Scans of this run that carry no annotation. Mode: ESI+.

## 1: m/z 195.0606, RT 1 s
mass/charge: 68.9932 83.0128 108.9979 110.0298 111.0323 123.0040 132.9212 138.0301 139.0330 150.9351 195.0604
Int.: 32 104 54 307 23 210 35 999 66 32 228

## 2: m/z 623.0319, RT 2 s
mass/charge: 289.9265 331.9404 351.9484 393.9617 413.9681 415.9638 455.9812 457.9751 475.9873 477.9828 540.0033 541.0026 558.0141 623.0324
Int.: 37 74 57 121 92 98 110 35 147 256 691 77 236 999

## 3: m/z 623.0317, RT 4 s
mass/charge: 331.9398 351.9470 353.9432 393.9605 413.9676 415.9639 455.9803 457.9768 475.9879 477.9842 540.0037 541.0052 558.0146 623.0319
Int.: 63 68 38 132 99 88 121 41 131 244 711 85 262 999

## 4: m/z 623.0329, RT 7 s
mass/charge: 289.9268 331.9397 351.9479 393.9613 413.9678 415.9647 455.9805 457.9794 475.9886 477.9839 540.0033 541.0060 558.0156 623.0329
Int.: 42 75 52 148 76 100 123 37 148 269 714 92 253 999

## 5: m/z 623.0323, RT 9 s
mass/charge: 289.9251 331.9401 351.9479 353.9457 393.9603 413.9684 415.9643 455.9816 475.9884 477.9837 540.0030 541.0062 558.0145 623.0323
Int.: 42 74 59 37 126 93 94 126 139 242 717 90 280 999

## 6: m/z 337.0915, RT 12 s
mass/charge: 98.9307 101.9065 116.9463 119.9212 137.9342 155.9486 176.9592 179.9342 194.9748 195.0599 197.9476 215.9604 216.9608 257.9583
Int.: 92 438 93 204 140 92 91 451 72 95 999 982 83 79

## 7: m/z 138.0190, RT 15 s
mass/charge: 77.9842 78.9915 92.0044 93.0123 94.0202 95.0228 96.0011 107.0309 110.0184 111.0211 120.0423 125.0099 136.0026 138.0191
Int.: 45 48 300 112 521 37 99 107 248 35 50 62 45 999

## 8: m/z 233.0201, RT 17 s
mass/charge: 94.0205 95.0242 104.0655 118.9770 120.9780 124.0368 136.9049 136.9921 138.0203 145.0028 151.0103 160.9952 175.0145 189.0004
Int.: 999 139 140 36 40 33 88 52 43 81 32 53 32 55

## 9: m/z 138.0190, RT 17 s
mass/charge: 77.9853 78.9925 92.0043 93.0112 94.0200 95.0240 95.9998 106.0235 107.0308 110.0188 122.0187 125.0080 136.0024 138.0191
Int.: 58 80 327 152 397 62 124 46 119 274 36 90 33 999

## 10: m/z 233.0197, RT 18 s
mass/charge: 94.0204 95.0247 104.0650 110.0171 118.9795 120.0428 124.0378 126.9859 136.9056 138.0188 138.9930 139.0219 144.9986 160.9985
Int.: 999 69 113 66 39 46 233 33 41 374 35 57 25 26

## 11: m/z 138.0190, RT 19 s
mass/charge: 77.9848 78.9921 92.0036 93.0121 94.0196 95.0235 96.0000 107.0302 109.0102 110.0182 122.0220 125.0092 136.0392 138.0187
Int.: 112 83 392 121 680 58 141 190 74 274 102 138 61 999

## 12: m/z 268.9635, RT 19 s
mass/charge: 86.0127 86.9974 98.0158 100.0668 118.9778 120.0395 138.0551 141.0303 146.0830 165.0712 183.0844 210.0977 211.0827 212.0872
Int.: 63 46 80 39 41 43 219 159 76 204 155 135 999 130

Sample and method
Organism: Pseudomonas fluorescens
Instrument: impact HD
Material: ground coffee culture extract
Extract: 50% methanol in water
Time: day 0
Data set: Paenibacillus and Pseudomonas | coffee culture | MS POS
